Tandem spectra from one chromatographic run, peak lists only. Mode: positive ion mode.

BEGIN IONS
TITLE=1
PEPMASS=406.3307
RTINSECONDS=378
256.2640 100
323.2235 46
177.0895 43
343.1882 40
144.0762 35
387.1631 34
310.7205 33
387.2781 33
281.9011 32
299.1620 32
205.0543 31
227.0046 31
345.1861 31
361.8338 31
END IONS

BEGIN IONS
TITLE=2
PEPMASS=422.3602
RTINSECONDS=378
422.3562 100
357.3530 15
149.0920 10
331.2081 10
184.0741 9
398.7401 9
295.9541 8
93.0793 8
260.0765 8
132.1007 7
240.9122 7
300.9812 7
339.2586 7
165.0477 7
END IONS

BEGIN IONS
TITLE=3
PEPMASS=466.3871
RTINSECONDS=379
466.3877 100
414.8944 15
289.8542 15
269.0374 13
327.2768 13
416.9997 13
155.0098 12
340.0870 12
199.1112 12
175.1109 11
389.2729 11
95.0857 10
337.0275 10
419.3506 10
END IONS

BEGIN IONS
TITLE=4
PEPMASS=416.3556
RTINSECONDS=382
256.2613 100
416.3550 56
268.2930 37
356.3557 32
257.2652 21
247.1009 20
357.3829 18
166.1025 18
307.9287 17
246.0827 17
172.9540 16
102.0925 16
198.2168 16
328.3173 16
END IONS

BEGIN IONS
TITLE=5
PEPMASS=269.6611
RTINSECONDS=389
135.1215 100
176.1520 93
237.9944 91
148.1221 89
158.1906 89
162.9387 87
198.9876 87
100.9890 83
136.9309 81
195.0179 81
183.0823 80
95.0856 76
149.0070 70
224.9057 70
END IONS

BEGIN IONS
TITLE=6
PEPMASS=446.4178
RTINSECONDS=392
446.4164 100
384.3860 90
385.3841 38
331.2215 26
365.1630 25
402.1645 25
340.3505 24
303.0168 22
214.9542 21
173.1293 20
189.1548 20
345.2376 20
350.9188 20
285.2838 20
END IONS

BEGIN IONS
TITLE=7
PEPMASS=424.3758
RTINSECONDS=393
424.3765 100
315.2018 34
163.0428 22
256.2511 19
316.2278 19
321.1918 19
228.9715 19
391.2570 19
393.3409 19
281.2968 19
119.0920 18
373.1267 18
237.9944 17
313.1969 17
END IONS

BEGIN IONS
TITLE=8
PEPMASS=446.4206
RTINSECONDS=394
446.4196 100
384.3789 73
385.3864 35
342.1770 31
317.7718 30
419.0327 30
296.3269 30
320.1980 29
382.3604 28
290.9013 25
334.0652 25
244.2297 24
214.1850 23
292.8858 22
END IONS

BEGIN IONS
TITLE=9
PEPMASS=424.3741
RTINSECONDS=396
424.3767 100
177.0083 36
172.1154 30
349.3668 29
222.9175 28
274.1374 28
285.1629 28
354.2202 28
184.0794 28
332.2138 28
108.0789 26
272.1552 26
258.0435 25
286.9121 24
END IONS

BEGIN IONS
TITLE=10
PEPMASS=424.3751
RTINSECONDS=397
424.3758 100
241.9753 28
154.0899 26
377.2491 24
323.1483 23
109.1007 23
125.0023 23
136.9332 22
367.1993 22
163.9380 22
332.2103 21
123.1126 20
344.2037 20
208.0872 19
END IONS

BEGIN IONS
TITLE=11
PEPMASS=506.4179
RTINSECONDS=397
228.2321 100
506.4194 60
201.2009 26
503.3570 23
200.1993 21
354.3101 19
353.3046 18
229.2365 17
104.1129 16
355.0228 15
233.0435 13
331.1272 13
137.1322 13
155.0097 13
END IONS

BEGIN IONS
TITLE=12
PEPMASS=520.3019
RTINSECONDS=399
459.2829 100
435.3008 61
416.2605 57
518.3701 48
442.4986 46
155.0617 42
457.3485 41
230.1588 40
336.2973 37
193.1641 37
293.9794 34
343.1158 34
425.8390 34
166.0841 34
END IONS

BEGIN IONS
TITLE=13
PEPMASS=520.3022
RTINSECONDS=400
459.2795 100
433.2698 80
415.2746 40
239.0960 35
451.4929 35
257.2643 33
228.2263 31
518.3082 31
298.1063 30
308.8610 30
351.9139 30
441.1479 30
201.1987 29
220.1788 29
END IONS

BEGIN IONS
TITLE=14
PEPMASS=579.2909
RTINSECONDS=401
301.1382 100
302.1440 27
297.2404 10
303.1401 7
84.9595 7
198.9649 7
353.1725 7
548.3341 7
418.8206 7
287.0702 6
319.1487 6
184.0681 6
269.2197 6
287.2353 6
END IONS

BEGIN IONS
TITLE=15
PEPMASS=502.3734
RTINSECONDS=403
200.1991 100
502.3700 56
236.1508 39
201.2053 35
500.3927 29
236.1933 23
146.1051 19
364.0611 18
212.2273 17
276.8540 17
345.1928 17
444.8358 17
156.1755 16
184.0737 16
END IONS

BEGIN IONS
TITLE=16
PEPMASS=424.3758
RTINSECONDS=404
424.3755 100
331.2155 14
149.1331 9
130.0060 9
268.2611 9
136.1243 8
321.2237 8
171.1199 8
332.2607 8
207.9980 8
288.1530 8
252.9092 7
220.9316 7
303.1724 7
END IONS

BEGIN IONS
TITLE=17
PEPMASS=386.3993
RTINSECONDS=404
386.3996 100
324.3586 98
341.1738 54
325.3627 46
181.0345 36
276.1182 35
135.1237 33
324.3208 32
325.3261 29
326.3091 29
268.2481 28
337.1037 27
285.1693 27
293.1716 27
END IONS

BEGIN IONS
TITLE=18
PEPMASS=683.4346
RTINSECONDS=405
683.4312 100
476.1989 19
249.2216 16
280.1502 16
539.3499 16
165.1088 15
648.7334 15
184.0712 15
211.1307 15
442.7787 14
296.2549 14
424.3830 14
590.7770 14
183.1683 13
END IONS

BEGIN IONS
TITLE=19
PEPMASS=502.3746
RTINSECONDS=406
200.2019 100
502.3715 49
500.3910 13
314.3279 12
201.2084 12
188.1058 11
301.2192 11
195.0096 10
411.2964 10
220.8762 9
230.9501 9
237.1514 9
259.0734 9
202.2046 9
END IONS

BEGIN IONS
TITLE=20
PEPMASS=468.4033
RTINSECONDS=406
468.3997 100
312.3237 16
395.2881 12
179.0358 11
338.9288 11
251.1318 11
304.8929 10
408.1079 10
294.3117 10
392.0167 9
410.1678 9
465.1787 9
307.7299 9
448.3167 9
END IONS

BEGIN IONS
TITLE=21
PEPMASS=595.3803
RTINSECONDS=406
595.3786 100
365.1897 16
408.7672 14
287.1885 14
184.0707 13
367.0926 13
341.1808 12
300.2879 12
323.1947 12
489.5294 12
288.1533 12
365.2733 12
486.5810 12
375.1928 11
END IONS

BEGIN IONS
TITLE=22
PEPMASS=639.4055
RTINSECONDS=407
639.4045 100
121.0163 17
411.2077 15
496.2945 15
133.0854 14
415.8753 14
460.0580 13
444.8953 13
537.0663 13
337.1260 13
370.2127 13
378.3200 13
404.2637 12
614.6443 12
END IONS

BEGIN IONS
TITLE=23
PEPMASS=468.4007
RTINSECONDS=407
468.4027 100
294.3181 17
335.0440 9
196.2113 9
244.1677 9
184.0686 9
166.0508 8
207.0556 8
223.2176 8
295.3248 8
428.8449 8
205.0143 7
356.3723 7
393.8264 7
END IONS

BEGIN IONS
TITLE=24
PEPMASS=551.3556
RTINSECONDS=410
551.3527 100
256.2638 36
321.2052 28
509.0811 26
237.1606 22
468.7419 21
247.1511 21
196.9839 21
397.6883 21
333.6511 20
266.1482 19
178.9906 18
441.2906 18
127.8289 17
END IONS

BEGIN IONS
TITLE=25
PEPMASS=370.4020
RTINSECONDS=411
370.4057 100
311.2899 29
230.2461 18
312.3258 14
174.1855 13
331.2133 13
184.2171 12
175.1478 12
227.1245 12
202.2160 12
88.0507 12
301.2159 12
313.3168 11
155.8380 11
END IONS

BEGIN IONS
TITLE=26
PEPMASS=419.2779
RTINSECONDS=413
369.4552 100
419.2749 68
331.2176 59
223.1432 48
197.0954 47
150.1161 46
341.2285 44
143.0585 43
164.9812 43
240.0330 41
207.9982 40
202.0660 39
247.1447 39
309.1516 39
END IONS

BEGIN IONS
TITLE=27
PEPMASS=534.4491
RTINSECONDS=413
534.4493 100
256.2646 70
219.1699 31
238.9742 29
220.1820 26
237.1452 24
259.1118 24
351.0417 24
277.1755 23
448.7420 23
295.0103 23
502.6909 22
230.2433 21
448.2450 21
END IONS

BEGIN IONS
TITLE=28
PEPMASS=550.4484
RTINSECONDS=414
550.4431 100
256.2646 65
184.0705 25
547.3898 14
257.2643 14
415.4737 14
548.4604 13
182.1496 12
221.1091 12
532.4299 12
509.0927 11
162.9386 11
495.1296 11
128.9580 11
END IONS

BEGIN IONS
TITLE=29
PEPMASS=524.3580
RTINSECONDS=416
524.3541 100
256.2617 32
257.2681 30
333.0846 25
178.1507 23
366.9860 23
506.3532 23
261.1328 23
386.3470 23
296.1731 22
336.8157 22
442.4822 21
253.0993 21
200.0328 21
END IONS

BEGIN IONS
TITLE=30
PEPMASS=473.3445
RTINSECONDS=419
473.3419 100
371.1580 10
283.2614 8
398.2788 8
314.9308 7
325.2536 7
222.1073 7
329.1860 7
310.3098 7
310.9015 7
395.3192 7
458.5526 7
213.0830 7
249.1779 7
END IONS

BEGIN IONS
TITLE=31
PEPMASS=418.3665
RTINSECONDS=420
284.2936 100
285.2980 37
386.2565 17
184.0765 11
376.3258 10
395.2686 10
159.0345 10
155.0888 10
335.1891 9
349.0133 9
395.4221 9
119.0853 8
79.0599 8
262.1587 8
END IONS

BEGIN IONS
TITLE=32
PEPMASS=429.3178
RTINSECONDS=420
429.3168 100
311.2930 46
270.2846 14
338.6611 14
370.2657 14
302.1619 13
331.4128 13
152.1528 13
171.0834 13
199.1698 13
313.8763 12
185.1304 12
282.8866 12
327.8810 12
END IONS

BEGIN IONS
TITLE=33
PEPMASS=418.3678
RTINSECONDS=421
284.2924 100
285.2992 43
184.0684 29
281.1498 27
120.0807 25
138.9373 24
241.1404 23
149.0238 23
325.2322 22
338.2331 22
263.1936 20
320.8922 20
140.0084 20
311.2953 19
END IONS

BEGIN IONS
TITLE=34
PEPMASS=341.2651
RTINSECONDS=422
341.2699 100
261.0425 59
234.8991 57
174.1801 56
205.0601 53
269.0696 49
175.1422 46
270.9227 44
213.1266 42
294.9109 42
260.9300 33
268.2997 33
338.1306 33
147.1191 32
END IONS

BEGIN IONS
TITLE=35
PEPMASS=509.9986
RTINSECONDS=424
469.1472 100
104.1039 67
264.1366 65
470.1518 63
419.2645 59
337.2936 58
297.2534 57
506.9493 57
241.2330 55
416.7879 55
339.1006 52
431.8730 52
487.1599 52
327.3591 51
END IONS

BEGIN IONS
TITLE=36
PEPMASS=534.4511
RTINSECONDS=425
256.2607 100
534.4500 79
219.1731 42
228.2342 17
305.2135 14
531.4059 14
220.1769 12
229.2315 10
532.3954 10
274.2751 9
257.2668 7
473.3019 7
307.1823 6
141.0467 5
END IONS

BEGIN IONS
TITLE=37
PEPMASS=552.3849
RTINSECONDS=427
552.3885 100
550.4446 49
422.8235 31
256.2604 29
359.8574 28
284.3104 27
523.4407 26
341.1843 25
347.1990 25
416.7110 25
424.4774 25
169.0759 24
415.7169 24
504.8381 24
END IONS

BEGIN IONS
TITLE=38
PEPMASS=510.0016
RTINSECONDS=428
104.1052 100
508.3741 67
325.6523 43
476.3643 36
307.0150 33
261.2292 33
240.0916 31
508.3255 31
385.1827 31
437.3175 31
424.5022 30
483.2828 30
281.2868 29
470.3407 28
END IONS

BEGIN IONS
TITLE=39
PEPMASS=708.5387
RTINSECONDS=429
184.0725 100
708.5402 37
102.0089 12
420.3486 11
651.4213 11
173.0952 11
339.2985 11
120.9834 11
548.9680 11
163.1468 10
164.0064 10
403.2802 10
443.9473 10
655.7281 10
END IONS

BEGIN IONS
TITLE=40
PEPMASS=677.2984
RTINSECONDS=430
184.0712 100
677.2940 50
167.9837 24
356.8716 23
409.3984 22
391.2056 21
235.1736 21
245.0821 21
280.3068 20
545.2880 18
94.0643 18
185.0819 18
363.2801 18
511.3972 17
END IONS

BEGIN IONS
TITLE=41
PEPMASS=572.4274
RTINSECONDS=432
256.2621 100
572.4294 45
272.2525 25
516.3632 24
424.8876 19
517.3792 19
374.2457 18
385.2140 18
257.1530 18
548.2975 18
223.0898 17
275.1032 17
168.1797 16
243.1028 16
END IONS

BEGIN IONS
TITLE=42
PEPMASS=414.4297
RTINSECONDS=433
414.4317 100
352.3927 44
245.1394 36
217.1967 23
304.1918 23
359.8840 23
298.1754 22
370.2165 22
156.1708 22
141.0342 21
382.7469 21
269.1743 19
303.1762 19
251.9014 19
END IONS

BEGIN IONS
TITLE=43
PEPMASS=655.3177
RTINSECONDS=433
599.2507 100
655.3271 91
323.1867 66
543.1970 55
376.3652 48
370.1938 44
471.2258 44
638.2703 42
355.1945 39
609.1540 39
388.8729 38
443.0725 35
454.9872 35
259.1678 35
END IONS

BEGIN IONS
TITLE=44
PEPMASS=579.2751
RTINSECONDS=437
579.2747 100
388.2883 26
387.1526 22
415.8264 21
519.2792 21
278.1465 20
233.1163 20
229.0558 19
271.7059 19
485.9975 19
239.0234 18
511.2130 18
290.1385 17
546.3663 17
END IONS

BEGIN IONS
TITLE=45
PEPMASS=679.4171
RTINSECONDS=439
184.0726 100
679.4167 29
127.1148 12
311.3586 12
498.4367 11
294.1534 11
353.2625 11
542.4680 11
203.1871 11
108.9636 10
464.2996 10
144.1406 10
146.9793 10
555.2915 10
END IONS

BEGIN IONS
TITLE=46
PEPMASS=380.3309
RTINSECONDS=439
380.3287 100
172.1109 52
308.8928 27
160.9871 23
146.0957 21
319.1774 21
160.8382 20
222.9977 20
235.1523 20
296.2003 20
304.8928 20
135.1145 19
236.9063 19
350.2819 19
END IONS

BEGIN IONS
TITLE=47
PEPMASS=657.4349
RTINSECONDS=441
267.1230 100
323.1822 92
259.1686 52
268.1274 41
527.3023 38
583.3652 34
379.2525 32
184.0706 28
329.2475 28
481.8188 27
147.1167 27
259.1948 26
610.7592 26
381.2577 23
END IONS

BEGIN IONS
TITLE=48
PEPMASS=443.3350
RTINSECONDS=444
443.3329 100
344.1999 18
137.1334 14
231.1073 14
109.1007 13
133.1060 13
240.1902 12
245.1725 12
341.1791 12
166.0559 12
240.9522 12
241.1437 11
159.1136 11
186.0654 11
END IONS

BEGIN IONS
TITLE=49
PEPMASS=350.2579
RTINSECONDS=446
313.2759 100
223.0459 99
112.0276 77
219.1715 55
313.2068 51
335.1484 50
220.1791 46
331.2222 46
230.2553 43
176.0305 42
95.0895 38
203.1235 38
259.1148 38
256.2509 36
END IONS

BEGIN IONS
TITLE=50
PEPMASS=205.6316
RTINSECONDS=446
130.9982 100
112.9905 55
132.9821 38
184.9769 36
97.9894 30
145.0853 30
95.0856 27
98.9823 25
173.0533 25
167.0183 23
156.9696 22
149.0104 21
119.0008 19
199.0211 18
END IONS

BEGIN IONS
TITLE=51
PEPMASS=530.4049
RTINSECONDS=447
228.2309 100
530.4050 57
341.1769 22
528.2399 20
405.2077 19
383.1904 19
348.1928 18
414.7687 18
482.3954 17
528.5313 16
524.2281 16
157.0618 15
228.2677 15
145.9442 15
END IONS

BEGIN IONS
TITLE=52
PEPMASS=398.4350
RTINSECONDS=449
398.4354 100
230.2486 26
202.2140 16
151.1707 14
319.0531 13
220.0404 13
131.0898 12
153.0547 12
133.0051 11
210.1263 11
267.1776 11
241.1221 11
134.0347 10
155.0790 10
END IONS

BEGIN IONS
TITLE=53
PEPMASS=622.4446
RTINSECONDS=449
259.1890 100
260.1943 31
279.2645 28
155.0109 23
109.1007 16
481.4380 15
394.2843 14
97.0663 13
341.2018 13
75.9625 13
280.2603 13
295.1082 13
293.2638 12
107.0866 12
END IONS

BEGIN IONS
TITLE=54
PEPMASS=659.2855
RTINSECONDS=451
323.1861 100
267.1216 99
659.2877 66
415.1779 30
527.3055 28
268.1242 24
324.1848 24
170.2185 18
353.2727 17
207.1530 16
260.1792 15
536.5320 15
245.7367 15
436.3368 15
END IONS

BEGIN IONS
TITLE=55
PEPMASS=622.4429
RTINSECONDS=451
259.1884 100
364.2554 57
222.0099 34
620.7000 34
279.2691 34
377.2454 33
223.1464 32
323.2235 32
229.1884 31
181.1124 30
195.0903 30
331.9386 30
118.0396 28
298.7975 28
END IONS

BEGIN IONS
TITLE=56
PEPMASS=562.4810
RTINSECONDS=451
284.2923 100
562.4855 60
220.9354 23
219.1734 22
235.1296 20
390.2350 17
556.2716 16
478.3723 16
397.6725 15
453.1731 15
64.0706 14
158.9621 14
240.2829 14
534.5068 14
END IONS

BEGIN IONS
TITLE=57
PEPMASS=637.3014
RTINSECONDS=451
353.2649 100
581.2413 47
304.2625 39
582.2485 35
354.2704 20
393.0819 19
337.0276 17
637.3035 17
235.1465 15
338.3507 15
404.8023 15
525.1803 15
394.0790 15
99.0418 14
END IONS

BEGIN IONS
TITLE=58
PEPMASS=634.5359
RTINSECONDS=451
353.2638 100
581.2393 66
354.2682 46
525.1752 45
304.2602 28
393.0773 22
526.1723 18
394.0832 13
218.2210 13
259.2016 13
582.2478 13
257.2647 13
158.9621 12
184.0686 12
END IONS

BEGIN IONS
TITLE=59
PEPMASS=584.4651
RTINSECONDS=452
284.2929 100
312.3234 72
256.2607 38
285.2969 27
304.2617 22
584.4655 22
258.2576 18
209.8755 18
431.2989 18
371.7256 18
105.0016 17
419.2851 16
304.3061 16
312.1874 16
END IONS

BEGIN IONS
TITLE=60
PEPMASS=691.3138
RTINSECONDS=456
184.0729 100
691.3101 50
311.2639 16
226.9568 16
549.4846 13
185.0792 12
362.2990 10
508.4600 10
271.1357 9
404.2556 9
342.1550 9
202.1706 8
288.9237 8
293.1752 8
END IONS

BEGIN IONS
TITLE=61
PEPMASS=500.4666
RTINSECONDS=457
283.2611 100
244.2250 50
500.4651 31
245.2282 21
284.2657 19
338.3474 14
262.2359 12
392.1978 12
124.0171 12
327.7049 12
185.0873 11
187.1549 11
365.1819 11
148.0180 11
END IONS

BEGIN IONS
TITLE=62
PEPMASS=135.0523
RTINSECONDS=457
121.0845 100
119.0703 55
106.0637 46
105.0444 45
91.0507 43
118.0633 42
121.8843 14
END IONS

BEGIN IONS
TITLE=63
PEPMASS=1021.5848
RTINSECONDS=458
691.3159 100
692.3130 53
693.3216 17
773.6107 16
421.2516 15
403.2126 14
307.2800 14
385.2179 14
694.4471 14
482.1817 13
744.6987 13
257.2678 12
573.3210 12
689.4872 12
END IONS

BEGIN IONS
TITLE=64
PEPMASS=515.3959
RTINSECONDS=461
350.2560 100
350.7592 34
348.1975 16
351.7652 8
147.1265 7
351.2609 7
233.1468 6
452.3307 5
501.7016 5
187.0462 5
349.8013 5
212.2317 5
350.1560 5
359.7633 5
END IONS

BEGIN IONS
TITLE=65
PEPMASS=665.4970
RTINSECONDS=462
184.0713 100
335.2153 96
336.2206 50
662.2838 35
184.1187 28
662.3207 28
358.1355 25
276.2790 24
327.1617 23
186.1415 23
209.9910 23
401.3020 23
409.7612 23
165.1167 21
END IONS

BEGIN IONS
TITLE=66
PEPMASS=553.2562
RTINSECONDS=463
553.2547 100
256.2653 44
147.1146 26
326.2848 19
151.0903 18
394.2612 17
330.8961 17
232.1035 17
212.1584 16
241.1317 16
284.2874 14
300.2878 14
97.9601 14
222.9980 14
END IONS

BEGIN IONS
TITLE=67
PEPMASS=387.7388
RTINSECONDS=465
147.1189 100
341.1812 98
343.1885 79
258.1718 78
330.2018 78
123.1106 69
185.1363 67
310.8820 65
148.1151 63
333.1358 59
346.2515 59
230.2407 58
175.0374 57
200.0133 57
END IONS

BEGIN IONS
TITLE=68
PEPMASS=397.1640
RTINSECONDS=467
191.1049 100
147.1196 95
184.0729 81
355.7196 71
271.1459 69
372.1513 66
307.2524 61
332.2143 57
296.0878 54
335.2082 51
348.0821 50
379.3199 50
173.1243 49
243.0721 49
END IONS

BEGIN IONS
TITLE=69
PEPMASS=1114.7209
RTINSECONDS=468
478.4229 100
479.4266 45
436.8648 17
467.3309 15
476.2824 15
448.8733 15
788.5304 15
493.2821 15
676.2966 15
375.7868 14
636.4728 14
517.3299 14
290.7864 13
790.7219 13
END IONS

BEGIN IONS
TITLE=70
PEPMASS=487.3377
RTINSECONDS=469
312.3272 100
166.0639 66
297.1738 56
346.2737 55
299.2277 50
318.1554 50
258.2357 49
153.1091 48
401.3423 45
194.0861 43
201.1626 43
395.2802 43
438.3712 43
469.3224 42
END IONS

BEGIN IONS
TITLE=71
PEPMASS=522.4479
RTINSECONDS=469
522.4448 100
244.2289 79
343.1892 71
466.3556 45
308.3378 43
189.0812 41
510.8317 41
399.1497 39
202.9749 38
215.0744 37
337.1995 37
520.3428 37
153.1263 37
321.0783 37
END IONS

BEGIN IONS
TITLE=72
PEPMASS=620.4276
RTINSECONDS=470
257.1738 100
258.1789 43
226.9567 37
362.1694 33
280.2825 32
350.8928 28
279.2682 28
563.3466 27
312.1843 26
184.0696 25
183.1370 24
335.2180 22
471.3381 22
478.8685 22
END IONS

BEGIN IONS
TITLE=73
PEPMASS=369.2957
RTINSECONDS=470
369.2940 100
306.1760 60
261.2166 52
79.9485 47
239.1866 47
323.2288 47
101.0571 45
234.8934 43
307.1826 43
350.2376 43
299.1827 42
192.8797 40
206.0238 40
149.0921 38
END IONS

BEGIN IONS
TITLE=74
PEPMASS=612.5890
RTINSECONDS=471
311.2932 100
312.3013 46
612.5901 37
338.3326 23
428.2399 22
348.6983 21
411.3048 21
346.3438 21
451.2276 20
360.8622 19
283.2572 18
154.9281 18
256.2613 18
500.3441 18
END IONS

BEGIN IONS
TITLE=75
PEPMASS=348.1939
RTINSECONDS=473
219.1750 100
335.1519 47
317.1399 39
220.1733 25
203.1400 22
318.1386 19
80.0126 14
280.1007 13
317.8324 13
259.1744 13
123.1127 13
335.0624 12
218.8149 12
222.8910 12
END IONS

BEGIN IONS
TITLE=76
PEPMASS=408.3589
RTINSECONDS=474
341.1764 100
408.3580 80
147.1176 49
361.1888 43
313.2007 42
64.0340 41
359.2431 39
340.2449 39
117.0713 38
224.9088 36
173.1164 35
184.0391 35
344.1966 35
359.2770 34
END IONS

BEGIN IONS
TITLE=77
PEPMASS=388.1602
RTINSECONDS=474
341.1765 100
215.1118 46
325.2075 36
192.9570 35
339.4088 35
276.9174 34
280.2971 34
147.1217 33
368.8440 32
288.0285 30
304.1884 29
95.8923 28
207.0986 28
262.2332 28
END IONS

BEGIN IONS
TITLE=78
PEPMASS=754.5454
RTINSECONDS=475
184.0730 100
361.2709 15
461.2022 14
185.0786 10
363.2852 8
617.4926 8
716.4920 8
724.9660 8
309.3091 7
611.5471 7
97.0664 7
652.3412 7
164.0054 6
659.2952 6
END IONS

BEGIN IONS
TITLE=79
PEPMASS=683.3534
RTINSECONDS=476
683.3542 100
665.3378 62
320.1774 56
386.1596 52
669.3323 52
322.2016 52
504.4094 48
184.0758 47
411.7645 43
248.1307 41
639.4198 41
204.1665 39
315.1501 36
400.6566 36
END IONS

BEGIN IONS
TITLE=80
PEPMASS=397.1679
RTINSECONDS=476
189.1627 100
252.9126 100
372.1094 98
361.2890 91
153.0553 88
372.6544 86
185.0901 84
381.1804 84
313.1899 83
190.1655 80
271.0965 80
382.1518 80
161.1436 78
128.1619 77
END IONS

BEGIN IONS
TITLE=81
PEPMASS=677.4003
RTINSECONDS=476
184.0741 100
637.3031 92
677.4003 79
581.2413 65
495.4485 33
299.2699 30
229.1251 29
638.3145 29
582.2454 27
183.9391 25
328.6635 25
190.0531 24
637.4711 23
241.1746 22
END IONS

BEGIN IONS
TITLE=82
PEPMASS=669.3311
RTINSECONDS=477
369.1795 100
669.3284 75
613.2704 65
313.1210 43
353.1942 43
614.2747 38
557.2075 38
558.2089 26
383.2220 25
131.0899 22
163.1191 22
245.0925 21
361.2118 21
615.3647 21
END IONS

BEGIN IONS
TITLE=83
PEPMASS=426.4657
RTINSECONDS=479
230.2480 100
231.2482 41
332.2117 24
225.1177 24
254.1447 23
369.2033 23
91.0508 21
240.1042 21
339.2147 21
237.1117 21
112.9907 21
268.2910 20
244.2611 20
147.1186 19
END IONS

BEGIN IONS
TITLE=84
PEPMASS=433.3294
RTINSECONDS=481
147.1140 100
143.0943 54
104.1068 51
91.0526 50
189.0892 50
269.0961 50
323.2592 49
83.9088 48
159.0448 48
337.0238 46
343.1971 46
121.1039 46
184.0336 44
289.1096 42
END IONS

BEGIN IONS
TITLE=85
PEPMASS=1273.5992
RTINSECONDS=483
637.3024 100
638.5123 95
638.5564 48
634.5670 35
635.3718 33
642.4391 33
1195.8195 32
643.2341 31
639.2904 30
686.6440 30
634.4567 29
629.4318 28
639.4161 28
499.1833 27
END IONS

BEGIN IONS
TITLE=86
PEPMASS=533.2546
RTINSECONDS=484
515.2411 100
533.2532 75
516.2426 67
341.1801 48
465.3548 34
185.0739 28
518.2347 28
184.0714 27
464.3484 26
283.1748 26
402.2883 25
284.2670 24
370.8713 22
526.2526 22
END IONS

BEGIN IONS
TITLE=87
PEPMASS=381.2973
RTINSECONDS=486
331.2122 100
313.2012 66
314.2082 58
225.1691 36
332.2287 33
105.1301 31
192.2008 28
183.1201 27
184.0958 27
138.0201 26
208.0931 26
211.1603 26
262.0820 26
124.9969 25
END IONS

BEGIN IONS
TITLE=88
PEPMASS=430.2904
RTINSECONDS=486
430.2917 100
339.1342 47
290.1761 27
217.1587 27
295.1848 27
223.1999 26
161.1008 25
195.0959 25
226.9518 25
261.1523 25
303.1938 25
185.0740 24
331.2904 23
95.0857 23
END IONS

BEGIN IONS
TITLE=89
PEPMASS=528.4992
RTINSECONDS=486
528.4990 100
272.2553 81
283.2628 67
465.3525 47
336.1337 39
464.3606 37
513.2392 37
164.2005 34
273.2571 33
341.1833 32
272.2972 30
119.0903 29
284.2798 28
401.3022 28
END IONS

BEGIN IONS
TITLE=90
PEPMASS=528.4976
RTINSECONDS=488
528.4930 100
283.2621 77
272.2568 67
311.2917 34
341.1754 33
244.2249 22
515.2361 19
268.2356 15
273.2634 15
402.7692 15
421.2224 14
476.2302 14
225.0750 13
406.2821 13
END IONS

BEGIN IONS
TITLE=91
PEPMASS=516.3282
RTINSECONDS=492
516.3278 100
248.1265 62
266.1388 57
456.3085 39
344.1831 32
202.1233 16
249.1268 15
230.1146 15
345.1839 14
457.3147 14
438.3621 14
137.1311 13
257.2447 13
404.2026 12
END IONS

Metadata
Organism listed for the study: Bryozoan and Tunicates
Acquired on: maXis
Study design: Extracts of bryozoan and tunicate invertebrates from a reef were profiled by UPLC-MS/MS for molecular networking.
Preparation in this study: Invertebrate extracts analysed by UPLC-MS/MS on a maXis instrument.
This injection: method: UPLC-MS/MS, maXis; material: invertebrate extract (bryozoan or tunicate)
Dataset: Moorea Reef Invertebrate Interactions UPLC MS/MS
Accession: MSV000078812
